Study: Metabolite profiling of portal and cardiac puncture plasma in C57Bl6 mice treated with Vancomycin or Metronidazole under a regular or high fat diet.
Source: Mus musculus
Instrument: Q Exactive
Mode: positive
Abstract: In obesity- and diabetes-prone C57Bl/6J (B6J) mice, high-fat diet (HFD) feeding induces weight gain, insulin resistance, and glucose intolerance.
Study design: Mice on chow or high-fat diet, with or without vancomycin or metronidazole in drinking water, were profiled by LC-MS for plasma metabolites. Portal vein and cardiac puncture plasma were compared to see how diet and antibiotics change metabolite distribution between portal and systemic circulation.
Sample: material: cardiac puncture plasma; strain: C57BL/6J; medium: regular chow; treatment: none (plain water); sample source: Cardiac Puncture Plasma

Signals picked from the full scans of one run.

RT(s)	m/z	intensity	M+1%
468	532.277	3.3e5	-
468	564.302	1.9e5	37
468	181.960	3.8e5	-
468	134.080	1.8e5	-
468	626.278	5.4e5	34
468	146.979	1.8e5	-
468	165.987	5.4e5	-
468	610.304	2.8e5	45
469	246.168	1.1e6	13
469	560.289	7.9e5	39
469	128.106	3.0e5	-
469	482.322	2.5e5	-
469	118.085	1.0e6	6
469	146.117	2.6e5	-
469	130.082	2.5e5	-
469	508.337	8.0e5	30
469	603.281	1.7e5	-
470	502.325	3.4e5	-
470	423.272	2.0e5	-
471	88.039	3.6e5	-
471	777.980	2.4e5	115
471	107.053	2.4e5	-
471	100.075	2.3e5	-
471	510.389	4.4e5	15
471	537.295	4.2e5	-
471	640.603	1.6e5	-
471	124.082	8.9e5	-
471	523.344	5.9e5	-
471	465.283	5.2e5	43
471	124.999	2.6e5	-
471	150.013	2.8e5	-
471	587.308	2.3e5	-
471	124.333	1.8e5	-
472	478.325	5.8e5	-
472	599.435	2.8e5	-
472	118.064	2.7e5	-
472	541.366	1.9e5	-
472	518.820	1.8e5	-
472	145.169	1.7e5	-
472	160.148	1.6e5	-
472	245.148	2.3e5	-
472	540.362	4.9e5	-
472	765.979	3.8e5	60
473	120.101	1.4e6	8
473	508.373	8.7e5	31
473	602.279	5.9e5	-
473	116.106	2.1e5	-
473	586.305	7.2e5	-
474	90.976	4.2e5	-
474	580.240	2.6e5	27
474	136.096	1.7e5	-
475	134.018	1.2e6	-
475	86.908	3.5e5	-
475	482.321	2.6e6	24
475	84.911	8.3e5	-
475	146.117	1.6e5	-
476	532.277	1.9e6	28
476	520.277	7.6e5	26
476	522.353	3.3e5	-
476	697.332	1.8e5	-
476	516.303	1.9e6	28
476	629.346	7.6e5	37
476	504.303	7.1e5	28
476	584.289	2.4e5	24
476	645.320	2.2e5	28
476	421.256	2.0e5	44
476	316.209	1.8e5	10
476	627.330	3.5e5	29
476	646.119	1.7e5	27
477	578.133	2.0e5	-
477	149.992	1.4e6	-
477	329.007	3.9e5	4
477	155.081	2.2e5	-
477	492.306	2.1e5	-
477	356.075	1.7e6	9
477	165.966	6.4e5	-
477	372.049	4.7e5	8
477	615.367	4.3e5	29
477	758.562	2.5e5	-
477	653.346	1.9e5	47
477	535.092	1.8e5	-
477	562.323	1.8e5	-
477	504.339	1.4e6	27
477	520.314	7.8e5	27
477	313.033	6.1e5	10
477	467.104	2.7e5	16
477	261.021	2.4e5	-
478	348.068	1.9e6	-
478	245.047	6.1e5	-
478	370.049	3.1e5	11
478	546.350	2.4e5	29
478	103.130	2.3e5	-
478	490.287	1.4e6	23
478	506.261	9.8e5	28
478	601.316	2.8e5	23
478	349.071	2.1e5	-
479	202.117	1.6e6	9
479	512.332	7.8e5	26
479	132.065	5.8e5	-
479	534.313	4.8e5	24
479	550.288	3.7e5	28
479	131.117	4.3e5	8
479	118.060	3.3e5	-
479	445.285	2.1e5	32
480	355.279	7.0e5	20
480	487.296	4.3e5	45
480	126.091	2.9e5	-
480	474.288	2.6e5	53
480	75.099	5.4e5	-
480	106.086	3.1e5	-
480	160.036	3.2e5	8
481	171.185	6.2e5	-
481	176.010	4.3e5	-
481	114.091	2.1e6	6
481	133.060	6.7e5	-
481	304.173	4.9e5	15
481	106.086	3.6e5	-
482	126.091	9.8e5	8
482	176.028	2.8e5	-
482	217.103	2.1e5	-
482	530.826	1.7e5	55
482	143.117	1.8e6	6
482	130.086	6.4e5	-
482	270.108	3.5e5	15
482	165.099	1.8e5	-
482	254.134	5.2e5	11
482	134.044	1.8e5	-
483	76.039	1.9e6	-
484	334.257	3.8e5	-
484	154.047	2.3e5	-
484	354.136	2.2e5	17
484	75.099	5.3e5	-
484	87.055	2.9e5	-
484	208.971	1.8e5	-
484	346.007	1.6e5	-
485	155.042	1.5e6	4
485	518.319	9.9e5	26
485	177.024	9.2e5	4
485	171.016	5.3e5	8
485	264.124	2.9e5	16
485	614.340	1.8e5	64
485	189.051	1.6e5	-
485	192.998	5.0e5	5
485	391.120	3.2e5	-
485	540.363	3.0e5	33
485	443.269	1.6e5	-
485	120.002	9.4e5	-
485	647.313	4.4e5	79
485	562.344	3.5e5	36
485	625.331	3.3e5	71
485	636.322	2.7e5	72
485	152.067	2.7e5	-
485	135.976	2.7e5	-
485	658.304	2.4e5	78
485	578.318	2.4e5	27
485	174.049	2.3e5	-
486	427.300	2.7e5	43
487	496.802	2.6e5	36
487	345.136	9.7e5	14
488	171.184	6.0e5	-
488	496.301	4.7e5	-
488	173.077	3.1e5	8
489	152.147	6.7e5	6
489	509.309	2.3e5	48
490	110.026	3.0e5	-
491	272.206	1.9e5	-
491	174.148	1.8e5	-
491	359.088	6.4e5	8
491	244.585	6.4e5	-
491	186.034	1.8e6	10
491	203.113	3.8e5	-
492	488.164	8.6e5	31
492	127.049	3.2e5	-
492	186.028	2.6e5	-
492	187.029	2.6e6	7
492	167.021	1.9e6	6
492	315.125	1.4e6	14
492	207.013	1.3e6	-
492	527.139	5.3e5	-
492	536.332	4.7e5	40
492	222.987	3.0e5	-
492	245.087	2.3e5	-
492	526.119	2.0e5	-
492	70.065	2.2e6	-
492	101.070	2.0e6	8
492	161.091	1.1e6	-
492	171.075	9.2e5	7
492	337.107	6.9e5	-
492	168.005	6.0e5	-
492	170.055	5.0e5	-
492	131.046	3.8e5	-
492	219.096	3.6e5	-
492	375.062	2.2e5	-
492	154.097	2.1e5	-
492	558.312	2.0e5	-
492	124.086	1.7e5	-
492	290.157	1.8e6	14
492	543.113	2.3e5	-
492	522.352	2.0e5	-
492	193.057	1.9e5	-
